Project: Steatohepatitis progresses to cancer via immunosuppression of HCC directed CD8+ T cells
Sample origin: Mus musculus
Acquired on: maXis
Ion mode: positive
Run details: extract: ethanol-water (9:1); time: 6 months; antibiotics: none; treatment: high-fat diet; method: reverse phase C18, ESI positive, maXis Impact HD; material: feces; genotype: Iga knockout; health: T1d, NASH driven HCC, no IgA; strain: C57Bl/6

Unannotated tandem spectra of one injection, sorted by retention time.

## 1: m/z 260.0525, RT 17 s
Very strong [above 50% of base peak]: 260.0508 | Strong [20-50%]: 84.0823 86.0985 147.1129 | Medium [5-20%]: 80.9479 84.0453 101.0727 103.0766 116.0718 120.0825 129.1008 130.0523 130.0844 133.0934 136.0735 141.1009 152.0965 159.0826 164.1419 166.0904 169.0938 171.0717 171.1080 172.0986 173.0941 175.1204 183.1087 184.9953 187.1058 232.0640 243.1124 258.1580 | Weak [below 5%]: 134.0467 170.0672 224.0911 242.1910

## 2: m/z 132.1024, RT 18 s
Very strong [above 50% of base peak]: 86.0981 132.1025 | Weak [below 5%]: 87.1013

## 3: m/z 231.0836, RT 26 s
Very strong [above 50% of base peak]: 231.0811 | Strong [20-50%]: 132.0997 | Medium [5-20%]: 86.1022 100.0792 113.0524 145.0270 147.1109 152.0702 161.0125 172.0951 175.1089 186.0914 187.1462 190.9743 198.0661 198.0795 207.9506 212.1382 225.0247

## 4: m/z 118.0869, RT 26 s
Very strong [above 50% of base peak]: 118.0862 | Medium [5-20%]: 83.0471 89.9942 93.0197 93.0706 101.0599

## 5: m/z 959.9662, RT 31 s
Very strong [above 50% of base peak]: 959.9559 | Medium [5-20%]: 207.0276 409.1493 409.9235 433.0720 438.0209 459.0492 473.1380 522.1005 525.1309 537.9647 538.0419 545.5612 550.6166 570.2661 577.9389 604.0021 616.5200 620.0728 625.0350 629.1968 636.8799 639.2453 642.0797 669.8657 675.0767 694.2026 727.9776 728.4747 743.5791 761.2261 775.1085 790.1183 829.0342 891.7150 899.0291

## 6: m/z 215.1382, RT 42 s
Very strong [above 50% of base peak]: 215.1372 | Medium [5-20%]: 84.0460 86.0967 115.0723 116.0727 117.0696 119.0004 120.9823 130.0018 132.1018 135.9431 138.9178 138.9626 155.9683 173.1281 173.9840 174.9970 180.0227 191.9733 192.9406 193.0001 199.0524 199.1039 204.9970 205.0186 208.7842 | Weak [below 5%]: 178.0585

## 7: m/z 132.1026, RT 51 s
Very strong [above 50% of base peak]: 86.0992 132.1029 | Medium [5-20%]: 84.9622 85.9128 86.9572 103.0261 112.0256 112.9808 121.0283 126.8953 | Weak [below 5%]: 117.0637

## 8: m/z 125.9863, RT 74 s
Very strong [above 50% of base peak]: 84.9607 | Medium [5-20%]: 92.0285 97.0293 114.0277

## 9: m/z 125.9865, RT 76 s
Very strong [above 50% of base peak]: 84.9620 | Medium [5-20%]: 99.0060 102.9730 120.9824 123.0228

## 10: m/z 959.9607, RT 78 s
Very strong [above 50% of base peak]: 959.9641 | Medium [5-20%]: 176.0578 210.0524 222.9699 238.9550 245.0714 300.0558 345.2434 356.0313 356.9951 422.2491 493.9363 512.1434 518.0096 615.0948 650.7771 703.4935 721.4581 749.0709 758.7709 800.7759 841.1782 860.7238 868.7162 871.5540 874.0809 876.7211 877.9951 928.2950 934.2442 957.9645 | Weak [below 5%]: 700.9315 876.1248

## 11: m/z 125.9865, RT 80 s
Very strong [above 50% of base peak]: 84.9621 | Medium [5-20%]: 102.9624 120.9819

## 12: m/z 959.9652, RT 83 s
Very strong [above 50% of base peak]: 959.9673 | Strong [20-50%]: 396.1493 922.0134 957.9824 | Medium [5-20%]: 80.9480 175.0274 272.1114 288.3001 290.0567 306.0246 337.1926 339.2188 415.1322 425.2678 434.1547 482.7636 559.4043 568.0507 575.4442 613.3952 657.8934 661.5630 668.9374 677.5182 687.6072 695.7786 789.9861 792.0291 805.0882 825.9620 847.7842 858.1132 866.1002 878.3508 950.9899 957.9189

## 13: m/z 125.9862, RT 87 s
Very strong [above 50% of base peak]: 84.9614 | Medium [5-20%]: 102.9682 117.9589 121.0013 125.9877

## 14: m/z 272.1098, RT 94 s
Very strong [above 50% of base peak]: 272.1083 | Medium [5-20%]: 158.0920 182.9834 183.1120 215.1441 216.1445 253.0845 | Weak [below 5%]: 77.0068 83.0611 84.0474 127.0787 137.0340 141.0202 156.0726 161.0131 169.1328 173.0870 183.0182 195.0795 203.1405 207.0779 210.0993 213.1058 219.0544 219.1045 225.1242 230.0570 243.1337 247.0391 255.1276 255.1891 256.0991

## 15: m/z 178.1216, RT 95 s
Very strong [above 50% of base peak]: 178.1207 | Strong [20-50%]: 149.0156 167.0242 | Medium [5-20%]: 84.0815 86.0984 98.9652 101.0274 104.0582 119.0518 131.0037 132.9969 147.1115 151.0618 153.9480 155.0267 159.9694 161.0141

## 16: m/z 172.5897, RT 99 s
Very strong [above 50% of base peak]: 121.0032 142.0629 143.0720 144.0791 145.0581 149.9427 150.0164 170.0673 | Strong [20-50%]: 84.9657 85.0329 90.9034 112.0901 114.0988 117.0536 122.0184 140.9536 143.9978 145.0009 146.0604 148.0220 150.9690 154.9996 155.1207 162.0081 167.0136 167.9646 170.0417 | Medium [5-20%]: 156.0758

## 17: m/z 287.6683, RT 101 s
Very strong [above 50% of base peak]: 187.1418 215.1391 | Strong [20-50%]: 86.0983 159.0747 169.0961 169.1320 175.1193 | Medium [5-20%]: 98.0253 110.0734 113.0740 116.0677 125.1069 127.0891 136.0721 152.0632 171.1518 173.0874 173.1334 176.1242 185.1078 189.0948 197.1282 199.1476 201.0931 201.1226 225.0897 228.1307 229.0302 244.2494 246.1587 270.1464 272.1614 275.1954 279.1643 280.1214 280.1653

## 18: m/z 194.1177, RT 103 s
Very strong [above 50% of base peak]: 194.1138 | Strong [20-50%]: 86.0953 | Medium [5-20%]: 84.0821 87.1057 118.0639 127.0694 132.0621 135.0467 136.0466 141.1039 149.0152 164.9704 165.0611 170.0939 171.0218 171.0970 172.0881 175.1194 176.1207 177.0010 178.7876 | Weak [below 5%]: 85.0811 95.0625

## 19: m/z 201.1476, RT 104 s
Very strong [above 50% of base peak]: 86.0979 | Strong [20-50%]: 201.1476 | Medium [5-20%]: 84.0846 130.0979 175.1153 186.1211 197.1334 | Weak [below 5%]: 83.0637 98.0244 114.0997 114.9740 116.0744 118.9426 122.0955 128.0753 128.9317 140.1457 156.0772 156.1106 157.0992 158.0908 158.9601 158.9756 163.1470 165.0515 178.0840 178.1064 181.0510 182.0790 187.1160 188.1257 192.0658 195.9642

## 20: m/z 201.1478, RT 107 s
Very strong [above 50% of base peak]: 86.0978 201.1452 | Strong [20-50%]: 175.1192 | Medium [5-20%]: 83.0515 87.1027 98.9724 101.1010 115.9743 116.0717 116.9772 118.9452 120.0879 130.0849 130.0996 130.9756 133.0991 136.0764 141.9569 142.0868 152.0128 154.9628 155.1050 158.0596 158.0991 159.0054 168.0257 169.0566 173.1241 173.8613 178.0453 185.1213 187.1175 195.9890 197.1292 199.1785

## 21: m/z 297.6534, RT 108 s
Very strong [above 50% of base peak]: 120.0798 175.1200 187.1068 202.0817 246.1552 289.1435 | Strong [20-50%]: 115.0460 130.0852 174.0882 175.0844 185.0544 199.1129 200.0700 233.0329 250.1584 | Medium [5-20%]: 129.0684 131.0896 140.1166 144.1339 152.0595 158.0610 158.0890 185.1041 203.0363 229.1265 237.1093 245.0963 251.0988 257.1711 276.1692 282.0933 286.0835 286.1216 290.1234

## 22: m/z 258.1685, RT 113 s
Very strong [above 50% of base peak]: 86.0989 258.1688 | Strong [20-50%]: 132.1041 159.0869 175.1180 198.1159 228.0764 234.1196 252.1387 | Medium [5-20%]: 75.0613 84.0434 84.0816 87.1009 107.0576 114.1021 129.1012 138.0961 140.0914 147.1142 170.1357 182.1279 183.1153 187.1100 187.1468 193.0497 194.1336 199.1088 215.0901 224.1413 225.1199 227.0854 236.9782 250.1454 251.1206

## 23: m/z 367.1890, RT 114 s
Very strong [above 50% of base peak]: 201.1240 | Strong [20-50%]: 158.0994 189.0891 223.1570 | Medium [5-20%]: 84.0434 86.0997 111.0725 118.0702 129.1015 130.0865 130.9149 138.0664 147.1137 155.0617 159.0745 161.0852 167.0865 186.0921 195.1147 196.1247 200.0760 201.0888 202.0825 218.1526 229.1158 235.1102 269.1252 274.7613 288.1081 315.0772 339.2279 349.1423 355.2266 357.1454 357.2232 365.6671

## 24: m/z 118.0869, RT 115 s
Very strong [above 50% of base peak]: 118.0859 | Medium [5-20%]: 106.9947

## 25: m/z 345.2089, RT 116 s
Very strong [above 50% of base peak]: 86.0975 129.1026 183.1127 187.1087 189.0867 217.0814 256.1725 343.2012 | Strong [20-50%]: 87.0547 102.0546 118.0873 130.0947 141.0537 141.1307 142.0647 143.1166 162.1030 175.1180 190.1252 201.0916 201.1275 203.1410 210.1228 216.1038 229.1152 230.1119 231.0895 302.1155 327.1746 328.1904 330.1689 335.6932 336.1571 336.6665 337.2684 345.2124

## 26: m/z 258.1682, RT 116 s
Very strong [above 50% of base peak]: 86.0979 258.1686 | Strong [20-50%]: 175.1191 | Medium [5-20%]: 110.0736 116.0705 129.0637 131.1204 143.1191 171.1122 176.1348 183.1110 225.1219 242.1488 | Weak [below 5%]: 84.0457 84.0868 87.0982 102.0591 130.0984 164.8396 167.0170 170.0623 186.1688 189.1249 200.1421 203.0581 207.1144 210.1395 215.1467 225.0659 241.1419 252.0464

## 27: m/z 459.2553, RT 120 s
Very strong [above 50% of base peak]: 459.2573 | Strong [20-50%]: 229.1278 | Medium [5-20%]: 104.0518 119.0826 157.1338 175.0777 185.1264 186.0847 201.0889 201.1232 203.1000 211.1422 212.1017 217.1216 218.1178 230.1408 230.1667 231.0952 243.1434 255.1357 269.1568 269.1843 273.1129 339.3165 342.2098 349.0523 354.1622 365.1848 367.6860 369.1660 370.2077 417.1261 422.7048 435.7191 437.8692 457.1954

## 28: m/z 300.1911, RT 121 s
Very strong [above 50% of base peak]: 136.0630 187.1069 300.1891 | Strong [20-50%]: 86.0957 | Medium [5-20%]: 81.0741 87.1017 89.0633 107.0900 110.0653 119.0644 120.0861 126.0777 129.0998 130.0632 137.0645 147.0488 147.1205 153.0676 155.1215 157.0988 166.9702 189.1254 199.1705 207.1230 212.1259 213.1647 225.0787 229.1529 238.1273 250.1475 253.1293 275.1026 275.1735 294.8149 298.1017 298.1656

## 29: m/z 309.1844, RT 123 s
Very strong [above 50% of base peak]: 86.0978 175.1219 187.1435 | Strong [20-50%]: 166.0825 173.1271 177.0116 215.1367 267.1098 289.1646 309.1874 | Medium [5-20%]: 84.0468 84.0823 102.0572 107.0877 119.0511 126.0870 135.1172 149.0038 159.0791 198.1331 203.1196 208.0712 229.1560 251.0677 253.1412 258.1437 262.8785 272.1670 272.8709 273.0991 275.1406 286.1100 287.0989 290.0748 291.1773 295.1845

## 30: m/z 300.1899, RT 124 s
Very strong [above 50% of base peak]: 136.0613 229.1552 300.1866 | Strong [20-50%]: 86.0983 119.0367 187.1057 | Medium [5-20%]: 84.0822 98.0261 125.0737 126.0508 129.1045 130.0937 137.0624 141.1010 143.0288 143.1157 147.1152 157.0766 168.1452 169.0963 173.0844 185.1437 230.1654 237.0775 250.1527 251.0795 254.1811 276.0923 282.1757 284.1039 284.9689 288.1990 296.1291 298.1011

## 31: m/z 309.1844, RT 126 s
Very strong [above 50% of base peak]: 86.0979 309.1842 | Strong [20-50%]: 187.1459 215.1388 | Medium [5-20%]: 116.0732 142.1236 173.1281 175.1187 201.1227 300.6819 304.1638 | Weak [below 5%]: 83.0909 87.1021 102.0557 120.0802 125.1126 129.1003 130.0981 154.0581 174.1326 188.1427 205.1164 216.1443 217.1499 219.1127 227.1010 229.1204 244.1613 252.0993 265.2571 269.1253 270.1185 286.1028 300.1784 302.1485 307.1254

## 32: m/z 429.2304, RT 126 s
Very strong [above 50% of base peak]: 86.0983 246.1566 316.1569 | Strong [20-50%]: 116.0712 117.0668 137.0768 155.0839 159.0739 175.1197 187.1093 229.1317 247.1584 256.1360 258.1469 338.1382 348.8356 356.1828 357.2053 363.1275 386.2047 387.2024 409.2134 411.2119 420.2198 | Medium [5-20%]: 180.1101 184.1092 197.0896 240.1302 266.1310 283.0448 308.6819 315.1628 344.2357 383.2173 391.2066 427.2359

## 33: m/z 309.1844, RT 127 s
Very strong [above 50% of base peak]: 86.0980 309.1841 | Strong [20-50%]: 175.1181 215.1394 | Medium [5-20%]: 87.1008 120.0777 158.0946 173.1273 187.1428 201.1243 269.1259 | Weak [below 5%]: 102.0548 116.0680 152.1087 156.0759 176.0852 176.1242 183.1192 197.1251 216.1444 227.1026 229.1178 245.2242 260.2057 262.1627 264.2384 265.0746 270.1277 272.1610 287.1211 287.1678 300.1783 300.6775 304.1585 307.1255 307.2626

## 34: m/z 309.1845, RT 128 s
Very strong [above 50% of base peak]: 86.0981 309.1861 | Strong [20-50%]: 187.1439 215.1385 | Medium [5-20%]: 87.1007 116.0735 120.0806 173.1295 175.1179 287.1371 300.1808 | Weak [below 5%]: 101.0727 129.1003 130.0851 157.1298 158.0945 159.1016 164.1608 187.1044 200.1866 201.1245 207.1029 219.1142 223.1107 228.1028 245.1712 253.1493 262.9433 269.1322 281.1526 292.1641 293.1042 300.6777 302.1492

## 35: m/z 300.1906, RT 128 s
Very strong [above 50% of base peak]: 86.0982 136.0627 229.1528 300.1895 | Strong [20-50%]: 141.1007 144.1244 169.0966 170.1031 229.1266 230.1564 240.0625 | Medium [5-20%]: 83.0879 84.0817 112.0777 120.0680 159.0928 173.1311 185.0732 186.0568 187.0724 197.1198 204.1289 225.0591 226.1187 234.1245 248.1586 257.0946 269.1328 270.1478 272.1918 273.1912 281.1010 284.1650 285.1353 292.1620 293.1939

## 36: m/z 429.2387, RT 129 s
Very strong [above 50% of base peak]: 86.0978 120.0823 169.0954 186.1229 200.1271 225.0864 246.1569 412.2123 427.2531 427.6801 | Strong [20-50%]: 108.0464 127.0853 132.1050 147.1118 150.0573 156.0652 183.1069 187.0648 197.0924 201.0944 203.0917 207.0687 210.1038 213.0884 217.0750 229.1516 239.1008 269.0786 279.1187 306.7724 315.1785 355.2006 356.1857 358.2070 366.4205 410.1985

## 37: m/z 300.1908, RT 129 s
Very strong [above 50% of base peak]: 229.1568 300.1889 | Strong [20-50%]: 86.0972 141.1010 169.0964 | Medium [5-20%]: 84.0423 84.0823 125.1277 127.0478 130.0892 136.0614 136.0767 137.0632 139.0512 143.1194 160.0125 175.1237 176.0596 179.1015 182.0796 185.1287 199.0411 199.1799 213.0524 223.0925 230.1518 232.0803 237.1238 242.1871 250.1541 266.1508 278.8997 281.1480 281.8264 291.6784 293.2026

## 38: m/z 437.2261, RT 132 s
Very strong [above 50% of base peak]: 437.2233 | Strong [20-50%]: 175.1172 428.7129 | Medium [5-20%]: 87.0591 104.0563 116.0711 120.0777 147.1139 158.0584 158.0895 211.1393 212.1030 212.1429 213.0862 213.1206 215.1350 229.1159 250.1068 274.1159 278.1129 290.1400 306.1039 307.6732 314.1185 327.1627 347.1786 351.6523 380.2042 403.2202 419.2188 419.7191 420.2088 428.2210 429.2157 435.1635 435.2144

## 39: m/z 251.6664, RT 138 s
Very strong [above 50% of base peak]: 86.0986 | Strong [20-50%]: 147.0552 175.1182 185.1674 | Medium [5-20%]: 84.0844 88.0426 112.0890 120.0128 130.0678 130.0846 131.0934 155.9354 156.9662 161.0910 164.0148 177.0857 197.1284 215.1472 220.1429 225.0582 228.1121 236.1222 242.1554 244.1683 245.1721

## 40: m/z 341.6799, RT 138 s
Very strong [above 50% of base peak]: 86.0985 341.6796 | Strong [20-50%]: 110.0728 | Medium [5-20%]: 87.0997 114.0560 116.0717 119.0491 129.1026 162.0644 167.1563 171.1143 176.0836 185.0950 187.1061 207.0848 226.1102 229.1136 249.0904 253.0912 261.0978 266.1354 276.1401 277.1213 299.0720 306.1191 318.6724 319.1801 323.1494 324.1287 325.1370 326.1687 332.6715 338.1853 | Weak [below 5%]: 212.1015 213.0856 252.0888
